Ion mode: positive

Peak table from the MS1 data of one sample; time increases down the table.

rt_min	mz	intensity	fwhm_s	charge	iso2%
4.13	571.178	9.6e4	2	-	-
4.13	579.040	8.7e4	2	-	-
4.13	859.032	8.1e4	2	-	-
4.13	856.509	8.0e4	3	-	-
4.13	691.437	7.9e4	2	-	-
4.13	861.506	7.4e4	1	-	-
4.13	580.038	7.4e4	2	-	-
4.13	583.692	6.6e4	2	-	-
4.13	695.406	5.8e4	2	-	-
4.13	577.682	1.3e5	2	-	-
4.13	577.853	1.2e5	2	-	-
4.13	587.693	1.1e5	2	-	-
4.13	585.193	1.1e5	2	-	-
4.13	698.409	1.1e5	2	-	-
4.13	581.187	1.1e5	2	3	-
4.13	287.177	1.0e5	10	-	-
4.13	587.861	1.0e5	2	-	-
4.13	583.544	9.5e4	2	-	-
4.13	699.637	9.5e4	2	-	-
4.13	353.216	9.3e4	10	-	-
4.13	872.032	9.0e4	1	-	-
4.13	710.412	8.8e4	2	-	-
4.13	581.355	8.7e4	1	3	-
4.13	693.804	8.5e4	1	-	-
4.13	870.039	8.4e4	2	-	-
4.13	872.523	7.8e4	2	-	-
4.13	584.685	7.4e4	1	-	-
4.13	331.203	5.8e4	10	-	-
4.13	575.680	5.4e4	1	-	-
4.13	690.399	5.3e4	1	-	-
4.13	300.189	4.9e4	4	-	-
4.13	323.866	4.5e4	5	-	-
4.13	524.827	4.0e4	4	-	-
4.14	586.862	1.2e5	3	3	-
4.14	584.026	1.2e5	2	-	-
4.14	590.703	1.2e5	3	2	-
4.14	579.357	1.2e5	3	2	-
4.14	882.280	1.1e5	2	2	-
4.14	594.545	1.1e5	2	-	-
4.14	593.549	1.1e5	2	-	-
4.14	494.302	1.1e5	10	-	-
4.14	595.847	1.0e5	2	-	-
4.14	590.870	9.7e4	6	3	-
4.14	591.049	9.6e4	2	-	-
4.14	585.686	9.3e4	2	-	-
4.14	593.710	9.3e4	1	-	-
4.14	708.442	9.2e4	2	-	-
4.14	702.612	9.2e4	2	-	-
4.14	702.411	8.9e4	3	-	-
4.14	709.048	8.4e4	2	-	-
4.14	872.765	8.1e4	2	-	-
4.14	714.243	8.1e4	2	-	-
4.14	588.861	7.4e4	1	-	-
4.14	846.516	7.3e4	5	-	-
4.14	703.409	7.2e4	2	-	-
4.14	877.034	7.0e4	4	2	-
4.14	586.544	6.8e4	1	-	-
4.14	294.517	5.4e4	9	-	-
4.14	868.516	5.4e4	3	-	-
4.14	168.108	4.7e4	3	-	-
4.14	892.305	1.3e5	2	2	-
4.14	598.868	1.2e5	2	3	-
4.14	899.543	1.2e5	8	1	-
4.14	516.316	1.2e5	10	-	-
4.14	711.415	1.2e5	2	1	-
4.14	601.053	1.1e5	2	-	-
4.14	586.692	1.1e5	2	3	-
4.14	600.050	1.1e5	3	-	-
4.14	596.197	1.1e5	2	-	-
4.14	893.296	9.8e4	2	-	-
4.14	943.570	9.6e4	9	-	-
4.14	714.042	9.3e4	2	-	-
4.14	592.196	9.2e4	2	3	-
4.14	715.235	9.2e4	2	-	-
4.14	593.362	9.1e4	3	-	-
4.14	717.849	8.8e4	2	-	-
4.14	894.781	8.6e4	1	-	-
4.14	472.289	8.6e4	9	-	-
4.14	711.611	7.8e4	1	-	-
4.14	987.595	7.8e4	8	-	-
4.14	717.247	7.7e4	1	-	-
4.14	459.282	7.2e4	5	-	-
4.14	715.416	7.1e4	2	-	-
4.14	601.212	7.1e4	2	-	-
4.14	707.012	7.0e4	1	-	-
4.14	720.620	6.8e4	1	-	-
4.14	397.243	6.2e4	8	-	-
4.14	599.347	6.1e4	1	-	-
4.14	894.532	5.6e4	1	-	-
4.14	899.041	5.0e4	3	-	-
4.15	903.561	1.2e5	2	-	-
4.15	601.875	1.2e5	3	-	-
4.15	608.218	1.2e5	2	-	-
4.15	892.550	1.2e5	2	-	-
4.15	727.648	1.2e5	1	-	-
4.15	594.030	1.1e5	4	3	-
4.15	728.038	9.7e4	2	-	-
4.15	598.051	9.7e4	2	-	-
4.15	904.302	9.6e4	2	2	-
4.15	726.657	9.6e4	2	-	-
4.15	595.548	9.5e4	2	-	-
4.15	723.841	9.5e4	2	-	-
4.15	605.205	8.9e4	2	-	-
4.15	598.210	8.3e4	2	-	-
4.15	648.890	7.8e4	3	-	-
4.15	601.349	7.3e4	2	-	-
4.15	670.906	7.0e4	4	-	-
4.15	719.840	6.9e4	1	-	-
4.15	726.055	6.8e4	1	-	-
4.15	720.416	6.8e4	2	-	-
4.15	597.035	6.7e4	1	-	-
4.15	733.425	6.0e4	2	-	-
4.15	600.192	5.8e4	1	-	-
4.15	890.530	5.6e4	4	-	-
4.15	610.355	5.6e4	1	-	-
4.15	604.709	5.2e4	2	-	-
4.15	725.423	5.1e4	2	-	-
4.15	607.208	1.2e5	2	-	-
4.15	904.548	1.2e5	2	-	-
4.15	612.881	1.2e5	6	-	-
4.15	737.039	1.2e5	1	-	-
4.15	914.319	1.2e5	2	2	-
4.15	609.875	1.2e5	2	3	-
4.15	613.543	1.1e5	2	3	-
4.15	745.457	1.1e5	3	-	-
4.15	915.555	1.1e5	2	1	-
4.15	903.304	1.0e5	2	-	-
4.15	605.557	1.0e5	2	-	-
4.15	914.567	1.0e5	2	-	-
4.15	606.039	1.0e5	2	-	-
4.15	610.855	9.7e4	2	-	-
4.15	603.202	9.2e4	2	-	-
4.15	617.380	9.0e4	2	-	-
4.15	608.057	8.9e4	2	-	-
4.15	610.533	7.6e4	2	-	-
4.15	732.846	6.6e4	2	-	-
4.15	731.654	6.5e4	2	-	-
4.15	731.853	6.5e4	1	-	-
4.15	535.322	6.5e4	3	-	-
4.15	734.857	6.3e4	2	-	-
4.15	729.228	6.1e4	1	-	-
4.15	732.427	5.8e4	2	-	-
4.15	441.268	5.7e4	3	-	-
4.15	606.851	5.7e4	1	-	-
4.15	729.425	5.6e4	2	-	-
4.15	146.094	5.0e4	9	-	-
4.15	738.231	4.6e4	1	-	-
4.16	743.868	1.3e5	2	-	-
4.16	621.709	1.2e5	2	-	-
4.16	620.065	1.2e5	2	-	-
4.16	612.718	1.2e5	2	-	-
4.16	614.711	1.1e5	3	-	-
4.16	926.559	1.1e5	2	-	-
4.16	615.564	1.1e5	2	-	-
4.16	613.375	1.0e5	3	3	-
4.16	607.039	1.0e5	2	-	-
4.16	614.559	9.4e4	2	-	-
4.16	620.222	9.2e4	2	-	-
4.16	745.253	9.0e4	2	-	-
4.16	925.572	8.8e4	2	-	-
4.16	740.459	8.8e4	3	-	-
4.16	926.310	8.7e4	1	2	-
4.16	915.308	8.3e4	2	2	-
4.16	607.698	8.1e4	2	-	-
4.16	700.933	8.0e4	5	-	-
4.16	732.647	7.6e4	2	-	-
4.16	613.061	7.1e4	2	-	-
4.16	824.992	4.1e4	1	-	-
4.16	623.553	1.3e5	2	3	-
4.16	620.714	1.3e5	2	2	-
4.16	608.704	1.3e5	4	3	-
4.16	630.232	1.3e5	2	3	-
4.16	620.878	1.2e5	2	3	-
4.16	624.555	1.2e5	2	-	-
4.16	634.894	1.2e5	6	1	-
4.16	623.067	1.2e5	2	-	-
4.16	936.330	1.2e5	2	2	-
4.16	745.840	1.1e5	2	1	-
4.16	753.463	1.1e5	3	-	-
4.16	692.418	1.1e5	3	-	-
4.16	925.322	1.0e5	2	2	-
4.16	754.442	9.9e4	2	-	-
4.16	631.712	9.8e4	2	-	-
4.16	936.580	9.1e4	2	-	-
4.16	611.705	8.7e4	2	-	-
4.16	625.545	8.3e4	2	-	-
4.16	754.064	8.1e4	2	-	-
4.16	621.882	8.1e4	2	-	-
4.16	623.360	7.3e4	3	-	-
4.16	752.468	7.3e4	2	-	-
4.16	628.863	7.2e4	1	-	-
4.16	746.436	6.9e4	1	-	-
4.16	622.891	6.7e4	1	-	-
4.16	622.358	5.9e4	1	-	-
4.16	621.357	5.7e4	1	-	-
4.16	746.638	5.6e4	1	-	-
4.17	630.887	1.3e5	2	3	-
4.17	762.464	1.3e5	2	1	-
4.17	635.724	1.3e5	2	2	-
4.17	639.396	1.2e5	2	-	-
4.17	629.219	1.1e5	2	-	-
4.17	937.570	1.1e5	2	-	-
4.17	632.058	1.1e5	2	-	-
4.17	629.051	1.0e5	3	-	-
4.17	761.676	1.0e5	2	-	-
4.17	761.472	1.0e5	2	-	-
4.17	762.269	9.8e4	2	-	-
4.17	627.569	9.7e4	2	-	-
4.17	948.575	9.1e4	2	-	-
4.17	622.717	9.1e4	2	-	-
4.17	937.814	9.0e4	2	-	-
4.17	762.872	8.3e4	2	-	-
4.17	755.443	7.7e4	2	-	-
4.17	630.400	7.6e4	1	-	-
4.17	947.584	7.5e4	2	-	-
4.17	124.080	6.3e4	9	-	-
4.17	627.391	6.2e4	3	-	-
4.17	639.869	6.1e4	2	2	-
4.17	285.515	4.7e4	4	-	-
4.17	221.638	4.4e4	1	-	-
4.17	494.802	4.4e4	5	-	-
4.17	637.576	1.3e5	2	2	-
4.17	771.272	1.3e5	2	-	-
4.17	635.556	1.1e5	2	-	-
4.17	637.733	1.1e5	2	2	-
4.17	770.483	1.1e5	1	-	-
4.17	771.472	1.1e5	2	1	-
4.17	642.722	1.0e5	2	3	-
4.17	642.231	1.0e5	2	-	-
4.17	644.734	1.0e5	2	2	-
4.17	770.282	9.3e4	2	-	-
4.17	642.892	9.3e4	2	3	-
4.17	631.887	9.0e4	2	3	-
4.17	630.721	9.0e4	2	3	-
4.17	948.825	8.7e4	2	-	-
4.17	763.658	8.0e4	2	-	-
4.17	761.879	8.0e4	2	-	-
4.17	644.062	7.5e4	6	-	-
4.17	770.686	7.2e4	1	-	-
4.17	959.829	6.7e4	2	-	-
4.17	553.623	6.6e4	2	-	-
4.17	633.719	6.5e4	2	-	-
4.17	636.574	6.5e4	2	-	-
4.17	768.451	5.5e4	3	-	-
4.17	629.381	5.1e4	2	3	-
4.17	645.372	4.9e4	1	-	-
4.18	650.233	1.3e5	2	1	87
4.18	656.908	1.3e5	5	-	-
4.18	780.076	1.3e5	2	-	-
4.18	780.474	1.1e5	4	-	-
4.18	779.084	1.0e5	2	-	-
4.18	646.066	1.0e5	3	-	-
4.18	771.073	9.4e4	2	-	-
4.18	642.079	9.3e4	2	-	-
4.18	772.262	8.7e4	2	-	-
4.18	647.230	8.7e4	1	-	-
4.18	958.591	8.3e4	2	1	-
4.18	657.088	8.1e4	2	-	-
4.18	647.378	8.1e4	2	-	-
4.18	658.400	7.7e4	2	3	-
4.18	649.233	7.3e4	2	2	-
4.18	970.843	6.7e4	1	-	-
4.18	969.600	6.3e4	1	-	-
4.18	969.343	5.8e4	1	-	-
4.18	643.896	5.8e4	3	-	-
4.18	520.655	5.7e4	2	-	-
4.18	551.191	5.3e4	1	-	-
4.18	653.734	1.3e5	2	3	-
4.18	660.239	1.3e5	2	3	-
4.18	653.902	1.2e5	2	-	-
4.18	780.275	1.2e5	2	-	-
4.18	656.739	1.0e5	2	-	-
4.18	652.902	9.9e4	2	-	-
4.18	779.288	9.2e4	2	-	-
4.18	645.567	9.2e4	3	3	-
4.18	652.584	8.9e4	2	-	-
4.18	652.083	8.8e4	2	3	-
4.18	797.492	8.6e4	2	-	-
4.18	789.282	7.6e4	2	-	-
4.18	779.878	7.5e4	2	-	-
4.18	661.575	7.4e4	2	-	-
4.18	563.770	7.3e4	2	-	-
4.18	563.625	6.7e4	2	-	-
4.18	651.061	6.3e4	2	-	-
4.18	650.066	6.3e4	2	-	-
4.18	563.060	6.2e4	2	-	-
4.18	637.390	6.2e4	1	-	-
4.18	784.484	5.9e4	1	-	-
4.18	661.885	5.6e4	1	-	-
4.18	562.492	5.3e4	2	-	-
4.18	649.879	4.8e4	2	-	-
4.18	549.999	4.7e4	2	3	-
4.19	661.238	1.3e5	2	1	-
4.19	659.588	1.2e5	2	2	-
4.19	789.080	1.0e5	2	-	-
4.19	787.890	9.9e4	2	-	-
4.19	796.902	9.3e4	2	-	-
4.19	797.686	9.2e4	2	-	-
4.19	568.638	9.1e4	2	-	-
4.19	657.402	8.9e4	3	3	-
4.19	657.568	8.7e4	2	-	-
4.19	574.938	8.2e4	3	-	-
4.19	568.783	8.1e4	2	1	-
4.19	654.729	7.9e4	2	-	-
4.19	665.738	7.3e4	2	-	-
4.19	796.700	7.3e4	2	-	-
4.19	572.640	7.2e4	2	-	-
4.19	664.907	7.2e4	2	3	-
4.19	806.692	7.1e4	2	-	-
4.19	806.495	7.0e4	2	-	-
4.19	654.881	6.4e4	3	-	-
4.19	798.090	6.3e4	1	-	-
4.19	569.499	6.1e4	2	-	-
4.19	991.360	5.3e4	1	-	-
4.19	570.063	5.2e4	2	-	-
4.19	572.353	4.8e4	3	-	-
4.19	570.201	4.8e4	1	-	-
4.19	798.886	4.6e4	2	-	-
4.19	568.932	4.5e4	2	-	-
4.19	671.249	3.8e4	1	-	-
4.19	667.092	1.3e5	2	-	-
4.19	668.741	1.3e5	2	-	-
4.19	674.257	1.2e5	2	2	-
4.19	667.577	9.9e4	2	3	-
4.19	678.921	9.8e4	5	-	-
4.19	675.914	9.8e4	2	3	-
4.19	675.745	9.3e4	2	3	-
4.19	664.252	8.8e4	2	-	-
4.19	575.786	8.5e4	2	-	-
4.19	666.921	8.5e4	2	3	-
4.19	575.638	8.3e4	2	-	-
4.19	569.352	7.3e4	3	-	-
4.19	675.421	7.1e4	2	-	-
4.19	574.792	7.0e4	1	-	-
4.19	576.353	6.9e4	2	-	-
4.19	572.493	6.9e4	2	-	-
4.19	576.483	6.6e4	2	-	-
4.19	567.936	6.3e4	2	-	-
4.19	669.387	6.1e4	2	-	-
4.19	581.503	6.0e4	2	-	-
4.19	805.500	5.8e4	2	-	-
4.19	575.940	5.7e4	2	-	-
4.19	585.362	5.3e4	2	-	-
4.19	581.089	5.3e4	2	-	-
4.19	673.078	5.0e4	7	-	-
4.19	676.894	5.0e4	2	-	-
4.19	566.348	4.4e4	3	-	-
4.19	672.076	3.8e4	2	3	-
4.20	681.762	1.2e5	2	-	-
4.20	682.254	1.0e5	2	3	-
4.20	587.508	1.0e5	3	-	-
4.20	668.078	9.1e4	3	3	-
4.20	578.788	8.8e4	2	-	-
4.20	588.222	8.7e4	2	-	-
4.20	674.917	8.3e4	2	3	-
4.20	582.637	8.0e4	2	-	-
4.20	679.749	7.8e4	2	-	-
4.20	581.789	7.7e4	2	-	-
4.20	578.940	7.7e4	2	-	-
4.20	581.219	7.3e4	2	-	-
4.20	687.754	7.3e4	5	-	-
4.20	674.101	7.2e4	2	2	-
4.20	584.942	6.5e4	3	-	-
4.20	676.743	6.4e4	2	1	-
4.20	581.360	6.2e4	2	-	-
4.20	814.505	6.1e4	2	-	-
4.20	578.636	6.1e4	2	-	-
4.20	824.503	6.0e4	3	-	-
4.20	581.643	6.0e4	2	-	-
4.20	591.647	5.9e4	2	-	-
4.20	815.292	5.8e4	2	-	-
4.20	575.084	5.1e4	3	-	-
4.20	686.753	4.8e4	2	-	-
4.20	823.112	4.2e4	2	-	-
4.20	580.943	3.9e4	2	-	-
4.20	689.758	1.3e5	2	2	-
4.20	593.951	1.2e5	2	1	-
4.20	689.928	1.1e5	2	-	-
4.20	682.755	1.1e5	3	-	-
4.20	681.603	1.0e5	2	-	-
4.20	587.653	9.6e4	2	-	-
4.20	689.109	9.5e4	2	-	-
4.20	594.509	8.7e4	2	-	-
4.20	594.799	7.5e4	2	-	-
4.20	686.261	7.0e4	2	-	-
4.20	595.218	6.6e4	2	-	-
4.20	585.792	6.5e4	2	-	-
4.20	683.087	6.4e4	1	3	-
4.20	586.796	6.3e4	2	-	-
4.20	688.934	6.2e4	2	-	-
4.20	588.944	6.2e4	1	-	-
4.20	595.369	6.0e4	3	-	-
4.20	591.509	6.0e4	2	-	-
4.20	601.349	5.9e4	3	-	-
4.20	590.644	5.6e4	2	-	-
4.20	824.107	5.4e4	2	-	-
4.20	696.113	5.3e4	2	-	-
4.20	594.101	5.1e4	2	-	-
4.20	587.096	5.1e4	2	-	-
4.20	693.610	5.1e4	2	-	-
